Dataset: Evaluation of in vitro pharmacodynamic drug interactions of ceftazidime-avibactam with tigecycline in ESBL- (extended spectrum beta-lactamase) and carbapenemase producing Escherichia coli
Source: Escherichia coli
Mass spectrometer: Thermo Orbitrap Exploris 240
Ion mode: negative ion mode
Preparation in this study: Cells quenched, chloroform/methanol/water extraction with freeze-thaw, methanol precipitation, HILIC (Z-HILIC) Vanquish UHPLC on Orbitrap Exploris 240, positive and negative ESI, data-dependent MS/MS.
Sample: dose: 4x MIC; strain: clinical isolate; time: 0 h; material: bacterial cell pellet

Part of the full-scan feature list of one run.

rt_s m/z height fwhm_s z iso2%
748 214.9691 7.3e4 20 - -
749 328.9374 7.3e4 7 - -
749 197.8951 1.1e6 9 1 -
749 178.8845 1.1e6 9 - -
749 174.9471 6.1e5 15 - -
749 194.9006 5.1e5 9 - -
749 73.0295 4.8e5 5 - -
749 198.8933 2.5e5 9 - -
749 178.9729 2.4e5 17 - -
749 198.9180 1.5e5 13 - -
749 179.8846 1.1e5 8 - -
750 78.9591 1.9e6 8 - -
750 314.9056 4.4e5 11 - -
750 216.9286 3.6e5 13 - -
750 412.8828 2.8e5 9 - -
750 330.8795 1.8e5 10 - -
750 229.0120 1.6e5 8 - -
750 296.8202 1.4e5 6 1 -
750 232.9025 1.3e5 13 - -
750 278.9497 1.3e5 7 - -
750 334.8799 1.3e5 7 - -
750 428.8566 1.2e5 11 - -
750 158.9255 1.2e5 7 - -
750 133.9919 1.2e5 21 - -
750 236.9028 1.2e5 10 - -
750 207.9922 1.0e5 9 - -
751 61.0181 2.1e6 6 - -
751 292.9235 6.7e5 7 - -
751 231.0987 5.2e5 6 1 -
751 213.0882 2.4e5 6 1 -
751 329.0758 1.1e5 6 1 -
751 434.8646 1.1e5 14 - -
751 510.8591 7.1e4 8 - -
751 254.9134 3.0e5 11 - -
751 390.9009 7.5e4 6 - -
751 196.9008 7.3e4 6 - -
752 532.8411 8.8e4 11 - -
752 184.9585 9.4e4 5 - -
752 314.8803 7.4e4 11 - -
752 548.8154 7.0e4 11 - -
754 450.8385 9.0e4 12 - -
754 155.0019 4.7e5 3 - -
754 152.9865 3.5e5 11 1 6
754 184.9858 1.3e5 12 - -
754 257.9749 1.0e5 4 - -
754 198.9835 8.9e4 14 - -
756 352.8618 7.1e4 15 - -
757 336.8877 1.1e5 15 - -
757 234.9138 8.9e4 9 - -
757 61.0182 2.0e6 3 - -
757 273.8833 1.3e5 7 1 -
758 191.0199 1.2e6 16 1 1
758 272.8834 5.8e5 9 - -
758 195.9060 3.9e5 10 - -
759 217.0832 2.7e5 5 1 -
759 147.0301 1.4e6 21 - -
759 156.9910 4.2e5 13 - -
760 155.0019 5.1e5 6 - -
760 116.9287 2.6e5 3 - -
760 192.9116 1.3e5 11 - -
761 61.0181 2.0e6 6 - -
761 523.9996 1.5e5 6 1 -
762 62.7838 3.1e5 4 - -
762 205.0355 2.6e5 16 - -
762 448.0047 2.4e5 7 1 -
762 545.9812 1.6e5 7 1 -
762 463.9784 9.3e4 7 - -
762 685.0066 8.8e4 5 1 -
762 111.0201 8.7e4 396 - -
763 89.0245 3.4e5 36 - -
763 587.0297 2.1e5 6 1 -
763 603.0037 8.5e4 6 - -
764 155.0019 5.1e5 5 - -
764 106.0412 7.7e4 2 - -
764 168.9814 7.3e4 7 - -
766 618.0853 5.4e5 5 1 4
766 259.0225 1.4e5 7 - -
766 133.0144 4.8e5 13 - -
766 377.0344 7.6e4 6 2 -
767 61.0181 2.1e6 8 - -
767 420.0221 3.6e5 6 1 -
767 442.0039 1.1e5 7 - -
767 356.1040 8.4e4 18 - -
767 421.9705 7.3e4 6 - -
767 61.0181 2.0e6 3 - -
767 233.0781 6.9e5 5 1 -
768 404.0482 1.1e5 6 1 -
768 345.0081 9.1e4 9 - -
769 73.0295 4.9e5 39 - -
769 570.0826 8.7e4 6 - -
769 249.0267 4.9e5 11 - -
769 246.0276 2.5e5 13 - -
769 124.0197 1.9e5 12 - -
770 269.0129 2.1e5 16 - -
770 246.0338 1.1e5 11 - -
770 248.0303 8.7e4 10 - -
771 366.9902 9.1e4 14 - -
772 261.0382 1.9e6 6 1 2
772 219.0625 1.2e5 5 - -
772 359.0156 8.3e4 6 - -
772 61.0182 1.9e6 5 - -
772 91.0302 8.2e4 96 - -
772 284.9868 7.8e4 17 - -
774 61.0182 2.0e6 3 - -
775 115.0038 8.9e5 3 - -
775 678.0950 6.5e5 6 1 6
776 338.5445 2.2e6 5 1 -
776 96.9697 1.2e6 18 - -
776 339.0463 4.5e5 6 2 -
776 349.5356 1.2e5 5 - -
776 194.9060 1.4e6 7 - -
776 700.0771 8.5e4 5 1 -
777 83.0251 3.8e5 53 - -
778 259.0225 1.7e5 6 1 -
778 115.0038 1.9e6 6 1 1
778 71.0139 6.2e5 4 1 -
779 61.0182 1.9e6 4 - -
779 156.9910 4.0e5 16 - -
781 146.9661 4.2e5 6 - -
781 289.0332 3.6e5 6 1 -
781 314.9306 7.7e4 42 - -
782 61.0182 1.9e6 3 - -
782 149.0093 8.2e4 7 - -
783 129.0195 2.0e5 4 - -
785 61.0181 2.0e6 4 - -
785 194.9060 1.3e6 4 - -
786 374.0633 2.4e5 6 2 -
786 362.0513 1.6e6 6 1 2
786 173.0093 7.0e5 5 1 1
786 129.0195 3.1e5 4 1 -
786 601.1621 2.1e5 4 1 6
786 179.0383 1.6e5 142 - -
786 85.0296 1.2e5 8 - -
786 131.0351 9.0e4 37 - -
786 384.0332 8.5e4 6 - -
786 189.0519 7.8e4 5 - -
787 639.1088 1.5e6 6 1 6
787 116.9287 2.9e5 27 - -
787 313.9312 2.3e5 40 - -
787 203.0675 1.3e5 4 1 -
787 78.9591 9.6e4 4 - -
788 286.9121 1.5e5 31 - -
788 232.9248 1.0e5 34 - -
788 355.9784 7.5e4 31 - -
789 61.0181 2.0e6 4 - -
789 242.1512 8.1e4 8 1 -
790 106.0412 1.2e5 4 - -
792 78.9591 9.1e4 8 - -
793 423.0304 1.1e5 21 - -
793 61.0182 1.8e6 4 - -
793 402.9954 1.5e6 7 1 2
793 172.9581 2.6e5 26 - -
794 96.9697 6.2e5 3 - -
794 424.9774 1.3e5 7 - -
794 83.0251 3.7e5 5 - -
795 60.0197 7.0e4 6 - -
796 61.0181 1.9e6 8 - -
796 156.9910 4.2e5 12 - -
799 141.0170 2.2e6 3 - -
800 60.0173 2.3e6 2 - -
800 146.9661 6.5e5 16 - -
801 78.9591 7.2e4 8 - -
803 61.0182 1.8e6 3 - -
803 172.9580 2.9e5 33 - -
804 141.0171 2.2e6 5 - -
804 156.9910 4.1e5 11 - -
804 96.9602 2.8e5 3 - -
806 83.0251 3.8e5 9 - -
807 96.9602 1.1e6 3 - -
807 235.9537 2.2e5 70 - -
808 259.0225 4.6e5 6 1 -
808 116.9286 4.3e5 45 - -
808 147.0300 1.8e5 26 - -
808 241.0580 1.8e5 4 1 -
809 61.0181 2.0e6 8 - -
809 134.8948 9.3e5 11 - -
809 191.0199 5.0e5 6 1 -
809 165.0195 3.6e5 98 - -
809 149.0093 2.6e5 8 1 -
809 133.9919 1.0e5 9 - -
809 96.9601 1.7e6 5 - -
809 73.0295 4.4e5 20 - -
809 236.9529 4.4e5 26 - -
809 195.9060 3.8e5 9 1 -
809 205.0355 1.9e5 6 1 -
809 192.9115 1.2e5 10 - -
809 216.9095 1.1e5 6 - -
809 236.9881 8.5e4 4 - -
810 133.0144 1.5e6 9 - -
810 136.8918 2.6e5 14 - -
810 356.1720 1.0e5 11 1 -
810 822.9605 1.0e5 10 3 -
811 141.0170 2.1e6 6 - -
811 65.0146 1.9e5 15 - -
812 822.6262 8.5e4 11 1 -
813 155.0019 6.0e5 52 - -
813 156.9910 4.0e5 7 - -
813 83.0251 3.9e5 4 - -
813 106.0412 7.0e4 4 - -
814 386.0166 2.1e5 8 1 -
